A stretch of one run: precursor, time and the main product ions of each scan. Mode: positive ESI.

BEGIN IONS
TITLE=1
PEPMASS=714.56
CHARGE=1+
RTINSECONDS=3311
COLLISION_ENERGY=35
696.39 100
534.45 17
571.43 4
697.47 4
END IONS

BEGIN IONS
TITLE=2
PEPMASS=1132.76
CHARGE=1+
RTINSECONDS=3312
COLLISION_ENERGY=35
1101.47 100
1043.43 4
665.44 3
END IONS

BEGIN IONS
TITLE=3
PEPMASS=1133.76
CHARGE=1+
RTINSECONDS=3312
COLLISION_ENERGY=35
1101.50 100
1102.50 45
END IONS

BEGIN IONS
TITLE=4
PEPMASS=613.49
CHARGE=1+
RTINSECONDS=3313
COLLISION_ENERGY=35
595.52 100
521.52 48
596.53 34
539.55 26
503.41 19
522.60 17
337.49 17
577.62 12
543.52 12
335.26 11
383.40 10
540.54 10
333.34 10
557.42 9
517.47 8
489.50 8
504.49 8
397.55 8
END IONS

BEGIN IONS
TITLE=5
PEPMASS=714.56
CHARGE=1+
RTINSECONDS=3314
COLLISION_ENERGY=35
696.42 100
534.39 16
571.44 7
697.48 6
END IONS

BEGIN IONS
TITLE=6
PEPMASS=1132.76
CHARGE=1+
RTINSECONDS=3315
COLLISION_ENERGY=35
1101.41 100
1043.56 5
665.40 4
END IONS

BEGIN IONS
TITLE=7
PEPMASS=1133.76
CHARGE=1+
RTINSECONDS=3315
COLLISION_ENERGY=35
1101.50 100
1102.57 44
END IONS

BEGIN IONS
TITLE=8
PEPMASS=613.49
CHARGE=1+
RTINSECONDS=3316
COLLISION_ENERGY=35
595.49 100
521.48 37
596.56 31
539.49 27
503.60 19
543.58 14
540.62 12
577.60 11
522.53 11
447.85 9
451.42 9
489.65 9
557.32 9
335.40 8
515.62 8
241.21 7
490.61 7
437.46 7
END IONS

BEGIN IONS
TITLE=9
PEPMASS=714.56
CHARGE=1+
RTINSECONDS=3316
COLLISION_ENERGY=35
696.38 100
534.41 18
571.36 5
573.52 5
552.23 4
697.55 4
516.59 3
END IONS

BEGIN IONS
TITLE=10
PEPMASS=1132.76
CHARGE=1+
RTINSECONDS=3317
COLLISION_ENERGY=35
1101.46 100
1043.43 4
END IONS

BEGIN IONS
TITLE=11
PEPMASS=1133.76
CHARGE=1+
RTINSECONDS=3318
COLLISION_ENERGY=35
1101.48 100
1102.53 52
1043.40 3
END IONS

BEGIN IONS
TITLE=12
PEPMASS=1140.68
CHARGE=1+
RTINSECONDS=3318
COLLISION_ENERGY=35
1081.61 100
1082.71 64
1121.64 39
1122.66 27
1083.66 24
1123.74 11
1084.75 8
1010.69 6
1053.67 4
1011.55 4
END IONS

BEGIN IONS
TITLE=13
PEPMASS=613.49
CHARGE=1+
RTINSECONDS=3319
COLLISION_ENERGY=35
595.47 100
521.43 39
596.53 35
539.53 29
522.56 27
503.60 25
540.55 17
489.59 12
335.38 12
451.34 12
517.52 11
461.65 10
502.82 10
448.40 9
465.34 9
333.44 9
201.22 8
337.42 8
END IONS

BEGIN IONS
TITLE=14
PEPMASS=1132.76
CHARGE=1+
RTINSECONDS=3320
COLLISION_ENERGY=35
1101.45 100
1043.43 3
END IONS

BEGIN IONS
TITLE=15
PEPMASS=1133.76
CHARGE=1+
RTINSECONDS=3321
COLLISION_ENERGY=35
1101.46 100
1102.51 49
END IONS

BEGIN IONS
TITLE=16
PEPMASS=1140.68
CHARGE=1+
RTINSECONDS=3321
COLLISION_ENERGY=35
1081.63 100
1082.65 56
1121.68 38
1083.65 22
1122.75 17
1123.70 8
1084.71 4
1010.57 4
1053.73 4
1111.62 4
END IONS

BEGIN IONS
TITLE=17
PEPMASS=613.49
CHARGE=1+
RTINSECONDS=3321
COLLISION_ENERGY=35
595.63 100
521.56 48
596.65 41
503.53 23
539.48 22
335.48 19
490.89 17
540.39 15
557.60 14
311.44 14
595.02 13
529.64 10
489.60 10
259.15 9
367.27 9
393.57 9
199.39 8
522.52 8
END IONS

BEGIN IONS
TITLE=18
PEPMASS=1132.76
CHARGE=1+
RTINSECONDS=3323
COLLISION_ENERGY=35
1101.45 100
1043.51 6
1102.42 4
665.36 4
END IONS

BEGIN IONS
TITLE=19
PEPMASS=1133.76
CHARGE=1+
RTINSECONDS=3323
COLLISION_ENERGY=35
1101.46 100
1102.50 40
1043.52 3
END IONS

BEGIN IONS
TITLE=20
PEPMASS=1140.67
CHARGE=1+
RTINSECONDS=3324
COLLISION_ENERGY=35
1081.61 100
1082.64 55
1121.67 38
1122.64 23
1083.62 19
1123.68 10
1084.70 5
1053.58 4
1111.69 3
1124.72 3
END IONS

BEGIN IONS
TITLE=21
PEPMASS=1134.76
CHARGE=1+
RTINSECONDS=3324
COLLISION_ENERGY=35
1101.48 100
1102.53 77
1103.51 20
END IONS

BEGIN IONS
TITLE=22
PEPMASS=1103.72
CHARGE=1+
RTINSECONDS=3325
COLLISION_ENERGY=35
665.33 100
1043.49 38
666.39 37
1044.51 22
1083.64 20
647.32 19
1084.60 16
892.42 14
485.39 14
607.30 13
667.30 11
486.40 11
893.46 10
648.45 9
1045.43 8
339.20 7
504.24 7
632.37 6
END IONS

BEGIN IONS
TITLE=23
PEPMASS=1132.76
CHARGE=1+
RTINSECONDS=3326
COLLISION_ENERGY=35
1101.45 100
1043.41 4
END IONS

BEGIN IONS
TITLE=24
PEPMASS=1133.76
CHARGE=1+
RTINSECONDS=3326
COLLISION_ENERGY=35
1101.50 100
1102.50 50
END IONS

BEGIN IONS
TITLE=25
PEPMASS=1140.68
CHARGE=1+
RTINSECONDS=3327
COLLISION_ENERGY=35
1081.59 100
1082.68 57
1121.65 39
1122.65 23
1083.69 21
1123.66 12
1084.63 6
1010.61 6
1053.64 4
1011.57 3
END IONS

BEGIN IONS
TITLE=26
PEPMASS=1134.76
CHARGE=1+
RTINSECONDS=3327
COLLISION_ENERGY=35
1101.49 100
1102.49 82
1103.58 27
END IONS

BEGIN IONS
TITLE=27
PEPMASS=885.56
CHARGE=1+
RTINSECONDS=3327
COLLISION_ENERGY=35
607.26 100
547.27 50
608.36 33
548.27 19
857.63 16
579.34 7
858.72 7
575.45 5
END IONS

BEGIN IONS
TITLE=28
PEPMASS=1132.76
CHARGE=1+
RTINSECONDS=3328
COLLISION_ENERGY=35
1101.44 100
1043.53 4
1102.63 3
END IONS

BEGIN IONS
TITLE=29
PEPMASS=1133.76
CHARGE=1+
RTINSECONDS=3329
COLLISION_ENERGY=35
1101.44 100
1102.47 46
END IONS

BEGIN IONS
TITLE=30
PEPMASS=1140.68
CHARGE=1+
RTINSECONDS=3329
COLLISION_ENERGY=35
1081.61 100
1082.70 61
1121.65 42
1122.65 23
1083.72 21
1010.65 9
1123.63 8
1084.81 5
1053.69 4
1124.79 4
1011.71 3
END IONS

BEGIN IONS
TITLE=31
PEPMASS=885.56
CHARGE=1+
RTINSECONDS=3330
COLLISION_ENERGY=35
607.26 100
547.30 63
608.29 35
548.36 18
857.62 15
858.61 9
579.45 8
END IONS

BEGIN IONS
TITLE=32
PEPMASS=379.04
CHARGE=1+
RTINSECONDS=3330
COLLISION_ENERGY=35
310.00 100
312.01 28
311.08 14
END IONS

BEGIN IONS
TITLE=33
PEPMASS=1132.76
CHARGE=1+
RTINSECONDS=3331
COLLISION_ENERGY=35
1101.45 100
1043.51 4
1102.47 3
665.39 3
END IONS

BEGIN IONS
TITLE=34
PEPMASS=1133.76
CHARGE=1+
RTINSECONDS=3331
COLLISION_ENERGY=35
1101.49 100
1102.53 45
END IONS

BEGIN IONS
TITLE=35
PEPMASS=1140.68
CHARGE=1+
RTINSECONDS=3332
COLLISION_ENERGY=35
1081.62 100
1082.66 58
1121.68 30
1083.64 21
1122.63 20
1123.64 10
1084.74 7
1010.54 6
1053.59 3
END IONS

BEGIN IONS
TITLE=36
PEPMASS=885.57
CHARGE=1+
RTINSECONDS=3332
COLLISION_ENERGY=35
607.38 100
547.34 64
608.40 35
548.35 20
857.68 16
606.74 12
858.67 10
579.31 9
END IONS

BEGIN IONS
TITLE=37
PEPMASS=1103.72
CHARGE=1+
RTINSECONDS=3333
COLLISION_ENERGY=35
665.32 100
666.35 45
1043.47 37
1083.63 29
647.37 23
1044.54 18
1084.62 17
485.36 16
892.44 15
607.39 15
486.24 11
648.41 10
834.34 10
667.31 9
1045.60 9
1085.73 7
339.13 6
632.35 5
END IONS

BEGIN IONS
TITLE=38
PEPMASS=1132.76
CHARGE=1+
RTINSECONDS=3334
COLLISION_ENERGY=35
1101.47 100
1043.51 4
1102.57 3
END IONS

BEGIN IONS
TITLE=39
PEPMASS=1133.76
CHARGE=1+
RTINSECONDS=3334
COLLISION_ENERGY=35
1101.46 100
1102.49 53
END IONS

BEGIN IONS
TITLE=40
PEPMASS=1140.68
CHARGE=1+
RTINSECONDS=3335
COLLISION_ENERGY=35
1081.63 100
1082.67 53
1121.67 40
1122.72 22
1083.67 20
1123.74 10
1084.73 4
1053.67 3
END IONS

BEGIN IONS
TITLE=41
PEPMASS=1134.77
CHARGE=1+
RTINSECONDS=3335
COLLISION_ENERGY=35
1101.50 100
1102.48 80
1103.52 23
END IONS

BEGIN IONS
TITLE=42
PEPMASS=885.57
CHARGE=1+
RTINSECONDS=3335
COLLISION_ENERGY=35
607.29 100
547.31 69
608.32 29
548.34 20
857.62 14
858.66 12
579.42 6
575.24 3
END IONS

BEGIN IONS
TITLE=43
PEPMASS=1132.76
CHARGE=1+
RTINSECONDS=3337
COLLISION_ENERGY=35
1101.45 100
1102.44 5
1043.44 4
665.39 3
END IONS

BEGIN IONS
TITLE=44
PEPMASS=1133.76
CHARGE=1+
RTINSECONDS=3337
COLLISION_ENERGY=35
1101.48 100
1102.63 46
END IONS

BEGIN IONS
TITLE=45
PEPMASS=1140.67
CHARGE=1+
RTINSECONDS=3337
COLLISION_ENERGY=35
1081.58 100
1082.65 55
1121.60 39
1122.64 25
1083.63 22
1123.67 9
1010.60 5
1084.72 4
1054.73 3
1053.56 3
END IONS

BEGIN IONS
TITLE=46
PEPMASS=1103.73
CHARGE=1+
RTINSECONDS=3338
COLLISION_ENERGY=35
665.36 100
666.38 45
1043.44 34
1083.57 23
1044.54 21
647.34 17
485.37 12
648.42 12
1084.54 11
892.44 11
893.36 10
486.30 10
607.28 10
667.43 9
339.18 7
891.40 6
632.36 6
834.44 6
END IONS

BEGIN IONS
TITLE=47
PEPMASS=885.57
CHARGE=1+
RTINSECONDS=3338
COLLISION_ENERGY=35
607.29 100
547.33 67
608.41 37
548.42 28
857.63 14
858.55 10
579.36 9
575.39 3
END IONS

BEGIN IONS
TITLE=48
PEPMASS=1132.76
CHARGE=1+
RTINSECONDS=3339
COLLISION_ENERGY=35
1101.42 100
1043.49 5
END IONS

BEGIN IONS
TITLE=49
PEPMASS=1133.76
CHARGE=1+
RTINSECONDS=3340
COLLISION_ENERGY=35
1101.44 100
1102.55 45
1043.32 3
END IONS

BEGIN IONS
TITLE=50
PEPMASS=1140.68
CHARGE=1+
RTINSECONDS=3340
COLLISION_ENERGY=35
1081.66 100
1082.73 49
1121.64 36
1083.68 22
1122.69 19
1123.79 8
1084.73 7
1053.72 5
1010.60 4
1011.64 3
END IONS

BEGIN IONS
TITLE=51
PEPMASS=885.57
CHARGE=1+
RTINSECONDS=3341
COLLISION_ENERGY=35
607.28 100
547.31 65
608.36 32
548.37 23
857.61 16
579.39 7
858.74 7
575.37 5
END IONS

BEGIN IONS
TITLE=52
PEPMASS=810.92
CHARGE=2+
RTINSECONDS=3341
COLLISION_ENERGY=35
736.64 100
680.08 48
666.11 21
1164.56 21
737.55 16
722.58 16
788.24 14
681.05 13
1065.57 13
793.61 10
1165.59 9
1221.68 8
667.11 8
727.96 7
1066.55 6
994.57 5
1222.67 4
723.46 4
END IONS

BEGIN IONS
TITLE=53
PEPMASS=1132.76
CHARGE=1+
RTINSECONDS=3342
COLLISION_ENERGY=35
1101.45 100
1102.55 4
END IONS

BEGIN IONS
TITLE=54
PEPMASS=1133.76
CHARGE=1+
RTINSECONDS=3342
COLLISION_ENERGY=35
1101.50 100
1102.60 43
END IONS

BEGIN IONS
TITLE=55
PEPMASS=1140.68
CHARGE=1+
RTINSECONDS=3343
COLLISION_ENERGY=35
1081.67 100
1082.74 57
1121.62 38
1122.68 23
1083.68 21
1123.71 9
1084.79 6
1010.59 5
1011.70 4
1053.65 3
1124.76 3
END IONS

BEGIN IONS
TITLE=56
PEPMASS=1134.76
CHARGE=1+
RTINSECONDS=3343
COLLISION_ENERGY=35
1101.54 100
1102.52 90
1103.54 22
END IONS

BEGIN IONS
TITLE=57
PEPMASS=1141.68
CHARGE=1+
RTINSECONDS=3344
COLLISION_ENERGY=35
1081.66 100
1082.66 64
1121.69 34
1122.68 29
1083.64 28
1123.69 9
1084.71 8
1010.50 5
1053.76 4
1124.58 4
END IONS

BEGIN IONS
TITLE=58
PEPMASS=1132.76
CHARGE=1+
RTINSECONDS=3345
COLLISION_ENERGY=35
1101.46 100
1043.46 4
665.42 3
1102.61 3
END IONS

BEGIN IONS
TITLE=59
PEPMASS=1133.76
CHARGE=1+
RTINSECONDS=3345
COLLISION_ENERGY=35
1101.46 100
1102.45 47
END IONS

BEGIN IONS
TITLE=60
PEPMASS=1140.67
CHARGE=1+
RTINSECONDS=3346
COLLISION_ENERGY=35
1081.63 100
1082.67 57
1121.64 38
1122.68 24
1083.72 23
1123.74 7
1084.78 6
1010.61 6
1053.62 3
END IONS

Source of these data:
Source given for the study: Glycine max
Acquired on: LTQ-FT (Thermo Fisher Scientific)
This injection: cultivar: Tanbakuro; tissue: green seed; organism: Glycine max
Study: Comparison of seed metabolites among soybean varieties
